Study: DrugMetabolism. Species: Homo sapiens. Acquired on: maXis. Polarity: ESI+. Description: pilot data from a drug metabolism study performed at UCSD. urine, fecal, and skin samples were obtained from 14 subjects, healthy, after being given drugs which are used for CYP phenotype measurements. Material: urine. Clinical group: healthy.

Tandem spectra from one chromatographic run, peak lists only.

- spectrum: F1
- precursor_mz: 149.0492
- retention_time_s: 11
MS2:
77.0315 / 40; 105.0282 / 100; 118.0326 / 45; 122.0126 / 33; 128.0147 / 28;
131.9993 / 32; 133.9757 / 40; 146.0247 / 50

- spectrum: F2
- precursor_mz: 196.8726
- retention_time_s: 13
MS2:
80.9287 / 8; 80.9414 / 20; 83.0152 / 10; 112.8906 / 5; 131.9989 / 5;
136.0440 / 100; 137.0495 / 3; 137.9699 / 4; 138.9035 / 5; 138.9545 / 4;
140.0247 / 4; 152.0650 / 5; 154.9351 / 4; 189.9532 / 4; 190.9122 / 5;
190.9583 / 4

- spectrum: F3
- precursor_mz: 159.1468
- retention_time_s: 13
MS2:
83.0457 / 16; 90.9721 / 43; 91.9839 / 7; 98.9812 / 6; 100.0732 / 54;
101.0734 / 8; 114.0629 / 20; 116.0386 / 11; 116.9885 / 7; 142.0833 / 8;
159.1458 / 100

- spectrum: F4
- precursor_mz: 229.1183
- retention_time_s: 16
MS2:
87.0411 / 1; 98.0171 / 1; 114.0460 / 1; 114.0639 / 4; 115.0652 / 2;
116.0670 / 1; 117.0806 / 1; 123.0742 / 1; 126.0191 / 1; 129.0532 / 1;
130.0846 / 2; 132.0623 / 15; 153.0194 / 1; 155.0423 / 1; 156.0610 / 1;
160.0631 / 1; 165.0285 / 1; 166.0937 / 2; 169.1001 / 1; 170.0411 / 1;
171.0668 / 1; 183.1040 / 1; 184.1022 / 1; 186.0390 / 1; 199.9901 / 1;
201.0011 / 1; 210.0750 / 1; 211.0673 / 1; 212.0150 / 1; 212.1035 / 2;
212.9286 / 2; 229.1181 / 100

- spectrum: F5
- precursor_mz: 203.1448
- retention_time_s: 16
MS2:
84.0772 / 1; 85.0241 / 2; 86.0901 / 1; 88.0823 / 1; 90.0514 / 2;
98.0915 / 3; 100.0721 / 6; 100.1083 / 1; 101.0742 / 2; 115.0675 / 1;
126.0516 / 2; 126.0869 / 2; 130.0851 / 4; 133.0988 / 1; 133.1376 / 1;
139.0561 / 1; 139.0821 / 1; 142.0772 / 2; 142.9413 / 4; 143.1156 / 9;
144.1010 / 4; 144.1245 / 2; 144.9950 / 1; 146.0309 / 1; 158.1273 / 1;
159.1297 / 2; 161.1271 / 5; 162.9983 / 4; 167.1121 / 2; 170.0620 / 2;
170.0958 / 2; 172.1079 / 3; 185.1268 / 7; 187.1115 / 2; 201.0560 / 3;
203.1411 / 100

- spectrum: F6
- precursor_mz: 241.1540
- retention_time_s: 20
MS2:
97.9325 / 1; 98.9788 / 1; 109.0503 / 1; 110.0527 / 1; 126.0550 / 1;
131.0698 / 1; 154.0710 / 2; 165.0633 / 1; 166.0712 / 2; 168.0867 / 1;
170.0776 / 1; 177.0733 / 1; 178.0595 / 1; 179.0788 / 2; 180.0861 / 1;
181.1026 / 1; 195.0748 / 3; 196.0797 / 4; 197.0824 / 1; 197.1039 / 1;
207.0749 / 1; 216.9188 / 1; 222.0952 / 1; 224.0585 / 2; 241.1550 / 100

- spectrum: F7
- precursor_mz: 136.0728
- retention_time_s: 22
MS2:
91.0493 / 20; 119.0443 / 29; 136.0732 / 100

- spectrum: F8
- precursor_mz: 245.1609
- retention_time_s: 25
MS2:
85.0295 / 6; 86.0938 / 5; 100.1098 / 7; 113.0300 / 5; 115.0805 / 6;
119.0138 / 3; 127.0836 / 6; 157.0913 / 5; 158.0865 / 7; 159.0844 / 6;
175.1145 / 8; 183.0838 / 5; 183.1095 / 6; 187.1091 / 4; 200.9208 / 5;
202.0094 / 4; 214.1238 / 15; 227.0732 / 5; 227.1048 / 5; 227.9945 / 14;
229.0724 / 4; 245.1580 / 100

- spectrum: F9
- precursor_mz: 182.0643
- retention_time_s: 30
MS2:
103.0337 / 2; 119.0454 / 3; 119.0647 / 5; 123.0080 / 2; 123.0407 / 3;
126.0262 / 3; 130.9812 / 3; 141.9623 / 5; 155.0487 / 3; 155.0736 / 2;
160.9688 / 2; 165.0390 / 5; 165.0719 / 5; 165.0983 / 2; 165.1579 / 2;
166.0267 / 2; 166.0497 / 14; 167.0410 / 8; 168.0470 / 2; 182.0658 / 100

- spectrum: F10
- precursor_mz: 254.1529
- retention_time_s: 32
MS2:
130.0519 / 7; 138.0093 / 7; 156.0871 / 8; 171.0432 / 5; 175.0616 / 10;
176.0931 / 5; 194.0499 / 10; 194.1266 / 8; 195.1076 / 100; 196.1102 / 14;
206.9300 / 6; 209.0885 / 8; 214.9532 / 6; 221.1175 / 7; 234.9133 / 5;
237.1353 / 5

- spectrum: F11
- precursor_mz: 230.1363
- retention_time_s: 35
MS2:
84.0757 / 23; 85.0235 / 13; 87.0215 / 14; 115.0364 / 16; 118.9167 / 11;
121.0688 / 12; 130.9980 / 10; 136.9173 / 13; 142.0768 / 10; 150.0537 / 10;
152.0629 / 14; 154.0474 / 11; 163.0011 / 12; 167.0941 / 47; 171.0593 / 14;
172.9481 / 16; 184.0976 / 16; 199.0305 / 10; 214.0431 / 14; 230.1390 / 100

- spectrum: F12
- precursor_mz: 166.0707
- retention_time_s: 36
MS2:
84.9452 / 9; 116.9906 / 10; 120.0721 / 13; 124.0456 / 23; 126.0514 / 9;
137.0732 / 9; 143.9962 / 8; 149.0414 / 16; 149.0636 / 11; 153.0525 / 14;
166.0672 / 100

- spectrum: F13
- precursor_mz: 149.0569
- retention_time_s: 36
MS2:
105.0319 / 10; 106.0322 / 3; 131.0606 / 3; 131.9988 / 3; 149.0571 / 100

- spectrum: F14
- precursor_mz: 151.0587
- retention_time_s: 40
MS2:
89.0548 / 5; 104.0120 / 6; 110.0321 / 15; 116.9588 / 4; 124.0437 / 6;
128.0207 / 4; 136.0292 / 6; 149.0929 / 5; 151.0598 / 100

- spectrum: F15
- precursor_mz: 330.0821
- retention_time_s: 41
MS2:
105.0290 / 2; 116.0070 / 2; 120.9558 / 3; 125.0931 / 3; 132.0758 / 3;
136.0364 / 50; 141.0150 / 5; 149.0583 / 100; 150.0552 / 2; 154.0479 / 67;
155.0505 / 5; 155.0803 / 2; 156.0557 / 2; 168.0655 / 3; 196.0596 / 3;
205.1180 / 2; 226.9385 / 3; 231.1244 / 5; 285.0791 / 3; 286.0920 / 2;
287.9854 / 2; 289.8883 / 2; 292.1184 / 4; 307.9120 / 3; 310.1274 / 9;
311.1279 / 3; 311.1608 / 2; 312.1302 / 2; 328.1343 / 2; 328.1884 / 2

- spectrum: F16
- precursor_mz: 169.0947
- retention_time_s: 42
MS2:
84.9553 / 2; 123.0503 / 2; 131.0197 / 2; 150.0150 / 2; 150.0600 / 4;
153.0862 / 2; 169.0954 / 100

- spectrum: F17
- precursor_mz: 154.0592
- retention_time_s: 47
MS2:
112.0462 / 100; 113.9611 / 9; 121.9923 / 8; 124.9955 / 7; 125.0290 / 5;
131.9742 / 10; 136.9387 / 8; 140.0734 / 10; 152.0010 / 7

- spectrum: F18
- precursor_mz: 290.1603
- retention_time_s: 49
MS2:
101.0551 / 4; 111.0418 / 8; 129.0121 / 4; 129.0502 / 22; 137.0944 / 4;
159.0136 / 7; 160.1216 / 5; 161.9516 / 4; 207.1325 / 3; 213.0787 / 17;
231.0896 / 6; 232.0879 / 6; 245.0735 / 3; 246.9722 / 4; 250.9283 / 3;
252.9201 / 3; 257.1454 / 3; 265.8891 / 3; 286.9148 / 5; 287.0426 / 4;
288.1290 / 7; 290.1629 / 100

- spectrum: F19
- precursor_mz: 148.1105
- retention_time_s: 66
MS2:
105.0280 / 100; 116.9608 / 26; 130.0040 / 20; 148.1092 / 82

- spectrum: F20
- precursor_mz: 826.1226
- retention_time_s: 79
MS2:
146.0554 / 2; 188.0344 / 3; 188.0715 / 10; 205.0638 / 2; 205.0992 / 12;
209.9670 / 2; 289.9546 / 2; 309.9546 / 2; 337.1007 / 3; 349.9747 / 2;
352.0640 / 2; 365.1284 / 2; 388.8426 / 2; 410.8230 / 2; 452.0296 / 2;
475.9872 / 3; 482.9407 / 2; 513.1329 / 2; 521.8565 / 3; 540.0126 / 2;
541.0259 / 2; 599.7144 / 2; 621.3022 / 2; 621.8207 / 2; 622.0295 / 100;
623.0298 / 10; 624.0339 / 4; 633.9022 / 3; 647.8726 / 2; 667.4412 / 3;
670.1644 / 2; 688.3267 / 2; 703.3677 / 2

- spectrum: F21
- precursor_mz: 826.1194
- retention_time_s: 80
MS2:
115.0543 / 1; 170.0605 / 2; 188.0679 / 15; 189.0748 / 5; 205.0967 / 19;
206.0590 / 2; 206.0973 / 5; 223.0809 / 1; 289.9488 / 2; 292.9184 / 2;
358.9347 / 1; 359.0255 / 1; 389.0981 / 1; 393.9650 / 2; 413.9732 / 2;
452.8849 / 1; 455.9927 / 2; 478.0069 / 2; 478.9992 / 2; 498.8374 / 2;
522.0113 / 2; 540.0154 / 1; 558.0228 / 2; 587.2701 / 1; 615.4142 / 2;
620.9688 / 2; 622.0298 / 100; 623.0309 / 16; 624.0497 / 4; 627.0640 / 1;
627.1238 / 2; 629.1079 / 2; 649.9846 / 1; 680.0062 / 2; 725.1359 / 1;
747.0350 / 1

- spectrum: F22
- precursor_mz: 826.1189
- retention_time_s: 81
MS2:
168.0029 / 2; 188.0687 / 29; 189.0749 / 5; 205.0959 / 20; 206.0925 / 3;
217.1132 / 3; 245.0352 / 3; 247.9381 / 3; 268.8919 / 3; 290.9420 / 4;
296.8584 / 3; 307.8421 / 2; 329.9524 / 3; 335.0209 / 2; 337.1077 / 2;
371.9411 / 2; 383.7527 / 2; 385.1193 / 3; 393.9775 / 3; 406.8290 / 2;
415.9909 / 2; 432.1753 / 2; 439.0019 / 3; 477.1200 / 2; 485.0079 / 2;
558.0222 / 3; 622.0264 / 100; 623.0283 / 36; 624.0187 / 7; 626.8142 / 2;
633.5731 / 2; 661.4040 / 3; 700.5503 / 3; 700.8522 / 2; 729.0139 / 2;
797.9371 / 2

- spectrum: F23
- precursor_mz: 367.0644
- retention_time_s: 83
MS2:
115.0016 / 4; 189.0666 / 6; 192.0235 / 5; 199.0166 / 5; 265.1009 / 4;
277.1781 / 4; 317.0356 / 4; 324.9193 / 6; 325.0773 / 5; 332.1304 / 5;
365.0928 / 7; 365.1350 / 100

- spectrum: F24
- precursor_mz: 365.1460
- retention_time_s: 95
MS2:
83.0159 / 35; 86.0546 / 35; 151.0939 / 100; 179.0925 / 41; 244.9761 / 51;
287.0439 / 53; 304.0538 / 47; 305.0410 / 47; 318.0666 / 43; 322.8613 / 31

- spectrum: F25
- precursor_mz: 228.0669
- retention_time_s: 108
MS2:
105.0257 / 9; 151.0538 / 8; 163.9074 / 8; 180.0561 / 6; 181.0706 / 18;
181.9476 / 5; 182.9554 / 7; 185.9825 / 5; 186.9574 / 13; 196.0559 / 6;
204.9620 / 5; 209.9380 / 10; 228.0684 / 100

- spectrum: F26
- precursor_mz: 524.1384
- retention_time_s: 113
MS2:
135.0500 / 5; 136.0853 / 9; 149.0833 / 8; 152.0677 / 5; 153.0768 / 6;
165.0098 / 12; 167.0938 / 15; 182.0786 / 6; 184.0962 / 18; 196.0143 / 5;
214.0526 / 100; 215.0543 / 12; 216.9083 / 5; 303.0896 / 4; 311.0890 / 13;
312.0836 / 4; 341.9053 / 5; 345.9514 / 7; 352.9998 / 7; 406.8629 / 6;
419.8354 / 6; 426.8384 / 7; 428.8720 / 5; 428.9590 / 6; 431.8799 / 4;
438.0449 / 5; 468.0781 / 5; 493.5363 / 9; 494.0278 / 5; 506.1372 / 11;
507.1307 / 4; 524.1318 / 25

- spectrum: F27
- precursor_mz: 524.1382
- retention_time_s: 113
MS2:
120.0761 / 3; 136.0735 / 6; 138.0942 / 3; 150.0556 / 3; 152.0692 / 7;
165.0048 / 4; 167.0903 / 25; 168.0633 / 5; 168.0931 / 8; 183.0819 / 4;
184.0954 / 17; 196.0415 / 12; 197.0398 / 5; 214.0519 / 100; 215.0560 / 15;
216.0476 / 9; 311.0796 / 3; 326.8918 / 3; 330.0979 / 3; 337.0987 / 6;
366.8777 / 4; 424.0611 / 3; 424.8864 / 6; 442.0835 / 3; 468.0756 / 4;
482.1062 / 6; 500.4424 / 8; 507.1786 / 4; 524.1306 / 21

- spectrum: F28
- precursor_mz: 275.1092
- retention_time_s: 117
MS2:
105.0304 / 5; 130.0453 / 8; 153.0501 / 8; 195.0995 / 8; 195.9923 / 8;
210.9909 / 6; 215.0404 / 7; 227.0335 / 5; 228.0641 / 6; 236.9402 / 5;
237.0374 / 8; 250.9116 / 7; 252.9617 / 11; 275.1097 / 100

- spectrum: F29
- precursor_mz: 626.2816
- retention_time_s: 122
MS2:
246.9208 / 2; 274.9283 / 1; 286.1295 / 2; 287.9545 / 1; 289.9411 / 2;
290.9231 / 1; 321.1464 / 1; 332.9441 / 1; 337.1088 / 2; 351.9586 / 2;
363.1619 / 1; 413.0295 / 1; 415.9746 / 2; 416.9795 / 1; 437.0523 / 1;
448.1989 / 1; 456.9904 / 2; 476.9991 / 1; 478.9841 / 1; 484.2235 / 3;
497.9687 / 1; 532.1400 / 1; 541.0065 / 8; 542.0149 / 2; 558.0182 / 1;
559.0232 / 2; 565.5966 / 1; 568.2387 / 1; 622.0310 / 8; 622.4126 / 1;
622.8943 / 1; 623.0308 / 100; 624.0365 / 30; 626.2835 / 21

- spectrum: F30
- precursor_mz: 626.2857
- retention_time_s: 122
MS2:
87.0470 / 1; 143.0781 / 1; 243.9431 / 1; 247.9372 / 1; 266.9059 / 1;
269.9388 / 1; 286.1407 / 1; 289.9526 / 1; 330.0346 / 1; 330.9592 / 1;
331.9413 / 2; 353.9505 / 1; 373.9444 / 1; 383.1976 / 2; 403.4456 / 1;
416.9696 / 2; 435.1778 / 1; 448.1996 / 2; 456.9931 / 1; 457.9993 / 1;
469.7068 / 2; 477.0082 / 2; 478.9926 / 3; 483.7019 / 1; 496.9917 / 1;
528.9667 / 1; 540.0086 / 2; 541.0040 / 5; 542.0155 / 2; 553.2573 / 1;
558.0159 / 1; 559.0228 / 3; 622.0310 / 7; 623.0317 / 100; 624.0334 / 34;
626.2826 / 17

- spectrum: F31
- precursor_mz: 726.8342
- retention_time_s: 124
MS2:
86.0534 / 7; 129.0977 / 7; 187.0739 / 11; 198.0826 / 6; 204.0793 / 6;
220.9183 / 7; 259.1072 / 6; 266.0751 / 6; 273.0735 / 6; 308.0315 / 7;
317.1357 / 6; 318.1420 / 7; 327.1395 / 8; 359.0466 / 9; 359.1363 / 6;
366.1407 / 6; 383.1827 / 11; 447.9842 / 6; 469.0131 / 6; 506.2322 / 13;
516.3203 / 8; 533.7510 / 7; 554.7339 / 7; 555.2671 / 6; 555.8022 / 11;
598.2803 / 10; 614.3020 / 9; 633.3281 / 7; 641.3083 / 9; 644.0204 / 8;
660.2971 / 8; 669.3663 / 6; 670.3159 / 6; 724.3218 / 11; 724.6003 / 6;
726.8323 / 100

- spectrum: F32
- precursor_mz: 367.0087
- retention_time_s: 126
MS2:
85.0973 / 6; 122.0229 / 16; 187.0075 / 6; 199.0195 / 5; 212.1383 / 8;
218.0033 / 5; 242.0338 / 4; 244.1095 / 6; 245.0734 / 7; 253.1196 / 5;
256.0289 / 4; 283.0553 / 8; 287.9374 / 6; 304.0724 / 6; 307.0210 / 5;
311.1880 / 7; 316.0306 / 7; 326.1797 / 5; 334.1343 / 5; 347.1368 / 5;
349.1631 / 5; 349.9777 / 8; 351.1478 / 7; 365.1339 / 100

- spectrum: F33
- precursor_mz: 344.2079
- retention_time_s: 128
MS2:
105.0240 / 6; 122.1107 / 8; 135.0860 / 6; 147.0777 / 5; 150.9768 / 5;
151.1083 / 5; 159.0172 / 6; 163.0733 / 80; 164.0717 / 8; 165.0949 / 11;
167.0612 / 6; 169.0763 / 10; 229.0721 / 7; 257.0291 / 5; 278.9255 / 4;
286.9200 / 5; 301.0558 / 7; 305.8014 / 6; 309.0399 / 5; 313.0351 / 6;
329.0549 / 6; 344.2068 / 100

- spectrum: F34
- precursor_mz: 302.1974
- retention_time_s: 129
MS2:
81.0570 / 9; 85.0225 / 32; 119.0821 / 11; 122.0607 / 18; 132.1010 / 15;
135.0493 / 14; 136.0734 / 11; 137.0802 / 24; 139.0688 / 24; 141.1113 / 18;
142.0982 / 13; 168.0458 / 28; 168.0903 / 17; 169.0505 / 9; 181.1032 / 9;
183.1496 / 9; 196.0891 / 12; 199.0305 / 11; 200.1389 / 12; 225.1123 / 19;
226.9949 / 10; 230.8643 / 10; 232.9802 / 16; 243.0988 / 16; 243.1225 / 26;
244.0281 / 14; 244.1314 / 13; 245.0829 / 12; 258.1057 / 18; 269.1095 / 21;
285.0917 / 22; 286.0363 / 16; 300.1797 / 16; 302.1978 / 100

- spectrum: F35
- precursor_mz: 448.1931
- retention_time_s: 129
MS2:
166.0285 / 8; 228.0959 / 5; 230.0840 / 9; 236.0874 / 8; 237.1215 / 8;
250.1805 / 6; 259.1205 / 28; 262.0754 / 6; 271.1465 / 5; 276.0528 / 5;
287.0954 / 19; 301.1563 / 6; 302.1177 / 11; 320.1513 / 8; 329.0535 / 6;
333.2186 / 5; 336.1367 / 16; 337.1066 / 9; 339.0828 / 6; 342.9951 / 5;
360.1165 / 7; 363.1134 / 9; 387.0048 / 5; 395.2479 / 9; 398.6642 / 11;
401.0582 / 6; 406.1604 / 5; 406.1836 / 6; 420.1293 / 5; 448.1954 / 100

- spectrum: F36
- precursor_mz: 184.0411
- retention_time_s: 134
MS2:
86.0899 / 2; 94.0583 / 5; 95.0658 / 2; 110.0003 / 7; 111.0230 / 6;
111.9985 / 3; 126.0519 / 2; 131.9750 / 2; 138.0352 / 7; 139.0724 / 1;
141.9568 / 3; 157.1246 / 2; 159.9656 / 12; 160.9572 / 2; 166.0291 / 100;
184.0410 / 15

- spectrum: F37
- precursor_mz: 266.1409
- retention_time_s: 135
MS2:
84.0404 / 5; 85.0246 / 17; 105.0298 / 3; 130.0512 / 7; 133.0596 / 2;
147.0752 / 3; 151.0834 / 3; 155.1117 / 3; 162.9994 / 2; 175.0344 / 3;
179.1004 / 3; 185.9201 / 2; 189.0900 / 2; 201.1141 / 2; 207.0630 / 29;
215.9897 / 2; 247.9886 / 3; 250.1533 / 3; 261.1343 / 2; 266.1395 / 100

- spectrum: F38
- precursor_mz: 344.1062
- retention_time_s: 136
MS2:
105.0404 / 10; 106.0367 / 11; 108.0745 / 14; 116.0675 / 32; 118.9497 / 10;
130.0447 / 10; 133.0807 / 11; 144.9573 / 9; 147.1037 / 9; 152.0496 / 9;
153.0522 / 62; 154.0565 / 12; 163.0742 / 100; 164.0730 / 15; 168.0643 / 11;
201.1230 / 21; 211.1667 / 9; 212.1133 / 9; 214.0106 / 12; 216.0281 / 9;
222.0041 / 13; 246.0555 / 12; 258.0199 / 8; 267.0520 / 11; 279.1465 / 11;
292.1749 / 7; 298.0681 / 8; 311.1135 / 7; 313.1482 / 7; 324.0955 / 7;
327.1110 / 10; 327.2032 / 8; 342.1390 / 14; 342.2503 / 21

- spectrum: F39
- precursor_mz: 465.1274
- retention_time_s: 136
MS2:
169.0762 / 5; 191.9087 / 5; 199.0600 / 10; 221.0512 / 6; 235.0287 / 6;
253.1509 / 6; 266.1330 / 7; 269.1347 / 6; 286.0128 / 5; 287.0511 / 6;
287.1247 / 9; 288.1963 / 11; 289.0747 / 5; 292.0879 / 5; 292.1636 / 5;
295.0133 / 6; 296.1242 / 6; 298.1166 / 90; 299.1257 / 25; 300.1018 / 6;
300.1295 / 14; 301.2137 / 5; 313.1421 / 44; 313.8724 / 5; 314.1458 / 19;
319.0509 / 5; 344.1103 / 41; 345.1103 / 6; 383.0088 / 5; 384.1716 / 8;
391.1700 / 7; 396.1195 / 5; 402.0443 / 8; 439.0409 / 7; 449.8787 / 9;
465.1268 / 100

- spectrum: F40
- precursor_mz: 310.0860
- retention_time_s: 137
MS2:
130.0459 / 30; 137.0556 / 6; 137.0704 / 7; 147.9818 / 6; 162.9956 / 4;
166.0174 / 5; 177.0341 / 8; 180.0160 / 10; 181.0405 / 100; 182.0464 / 11;
183.0621 / 6; 194.9836 / 4; 197.0072 / 5; 199.0673 / 7; 210.1268 / 6;
215.0238 / 5; 217.0394 / 12; 226.9707 / 5; 244.9765 / 14; 248.1225 / 8;
251.1572 / 6; 255.0419 / 8; 260.2014 / 7; 262.9760 / 6; 262.9986 / 11;
275.0392 / 4; 280.9987 / 11; 286.0139 / 6; 287.0412 / 9; 299.0363 / 4;
304.0132 / 8; 308.0567 / 8; 310.0901 / 18
